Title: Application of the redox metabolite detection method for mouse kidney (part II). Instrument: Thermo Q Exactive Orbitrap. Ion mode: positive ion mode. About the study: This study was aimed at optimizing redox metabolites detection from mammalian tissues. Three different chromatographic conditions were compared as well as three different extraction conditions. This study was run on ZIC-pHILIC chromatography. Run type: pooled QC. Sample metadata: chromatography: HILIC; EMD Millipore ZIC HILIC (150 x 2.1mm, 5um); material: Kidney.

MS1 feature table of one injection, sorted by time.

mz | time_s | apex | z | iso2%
291.118 | 460 | 3.7e5 | - | -
256.092 | 460 | 1.5e5 | - | -
557.102 | 460 | 1.0e5 | - | -
262.122 | 460 | 9.6e4 | - | -
339.264 | 461 | 3.4e5 | 1 | -
118.123 | 461 | 2.9e5 | - | -
274.103 | 461 | 1.3e5 | - | -
155.107 | 461 | 1.3e5 | - | -
327.067 | 461 | 1.2e5 | - | -
267.137 | 461 | 9.2e4 | - | -
272.999 | 461 | 8.5e4 | - | -
358.015 | 461 | 8.4e4 | - | -
314.182 | 463 | 7.2e5 | 1 | -
419.990 | 463 | 4.7e5 | - | -
189.087 | 463 | 3.7e5 | - | -
138.055 | 463 | 3.2e5 | - | -
288.144 | 463 | 2.6e5 | - | -
420.198 | 463 | 2.2e5 | - | -
243.145 | 463 | 2.1e5 | - | -
246.108 | 463 | 1.7e5 | - | -
134.081 | 463 | 1.1e5 | - | -
302.134 | 463 | 9.5e4 | - | -
201.087 | 463 | 6.8e4 | - | -
132.102 | 464 | 5.6e5 | - | -
276.144 | 464 | 4.8e5 | - | -
122.081 | 464 | 4.3e5 | - | -
209.003 | 464 | 3.8e5 | - | -
231.170 | 464 | 3.2e5 | - | -
262.128 | 464 | 2.6e5 | - | -
230.102 | 464 | 2.2e5 | - | -
492.405 | 464 | 1.1e5 | - | -
275.196 | 464 | 1.0e5 | - | -
422.028 | 464 | 9.7e4 | - | -
177.033 | 464 | 9.1e4 | - | -
148.025 | 464 | 7.9e4 | - | -
224.058 | 466 | 3.9e5 | - | -
399.012 | 466 | 3.8e5 | - | -
421.084 | 466 | 3.6e5 | 1 | -
331.161 | 466 | 2.3e5 | - | -
415.979 | 466 | 1.2e5 | - | -
230.006 | 466 | 9.8e4 | - | -
813.683 | 466 | 8.8e4 | - | -
463.146 | 466 | 7.5e4 | - | -
144.065 | 467 | 6.8e5 | - | -
260.053 | 467 | 1.7e5 | - | -
287.123 | 467 | 1.2e5 | - | -
304.096 | 467 | 9.3e4 | - | -
268.104 | 467 | 8.4e4 | - | -
115.087 | 467 | 8.3e4 | - | -
235.128 | 469 | 2.0e5 | - | -
266.111 | 469 | 1.6e5 | - | -
142.050 | 469 | 1.5e5 | - | -
373.108 | 470 | 3.6e5 | - | -
242.065 | 470 | 3.4e5 | - | -
242.113 | 470 | 3.2e5 | - | -
393.095 | 470 | 2.0e5 | - | -
751.045 | 470 | 1.9e5 | - | -
261.108 | 470 | 1.6e5 | - | -
220.081 | 472 | 7.6e5 | - | -
413.982 | 472 | 6.6e5 | - | -
260.074 | 472 | 5.7e5 | - | -
162.090 | 472 | 5.1e5 | - | -
418.156 | 472 | 3.6e5 | - | -
219.174 | 472 | 2.9e5 | - | -
238.092 | 472 | 2.6e5 | - | -
545.460 | 472 | 1.9e5 | - | -
190.143 | 473 | 3.0e5 | - | -
244.129 | 475 | 9.1e5 | - | -
248.124 | 475 | 7.9e5 | - | -
190.107 | 475 | 7.7e5 | - | -
249.108 | 475 | 7.5e5 | - | -
89.035 | 475 | 7.2e5 | - | -
173.092 | 475 | 6.2e5 | - | -
85.028 | 475 | 4.4e5 | - | -
260.149 | 475 | 4.3e5 | - | -
103.039 | 475 | 3.0e5 | - | -
162.395 | 475 | 2.6e5 | - | -
421.335 | 475 | 2.5e5 | - | -
374.192 | 475 | 2.1e5 | - | -
224.112 | 475 | 2.0e5 | - | -
376.196 | 475 | 1.9e5 | - | -
203.066 | 476 | 7.9e5 | - | -
228.232 | 476 | 3.0e5 | - | -
383.094 | 476 | 2.5e5 | - | -
237.108 | 477 | 6.0e5 | - | -
102.091 | 477 | 4.6e5 | - | -
161.887 | 477 | 3.9e5 | - | -
400.004 | 477 | 3.1e5 | - | -
162.338 | 477 | 2.5e5 | - | -
91.769 | 477 | 1.5e5 | - | -
810.133 | 479 | 1.0e6 | - | -
161.130 | 479 | 6.2e5 | - | -
161.832 | 479 | 3.8e5 | - | -
172.133 | 479 | 3.6e5 | - | -
115.123 | 479 | 2.8e5 | - | -
243.108 | 479 | 2.6e5 | - | -
167.056 | 479 | 2.1e5 | - | -
246.144 | 480 | 9.2e5 | - | -
162.091 | 480 | 6.4e5 | - | -
162.088 | 480 | 5.9e5 | - | -
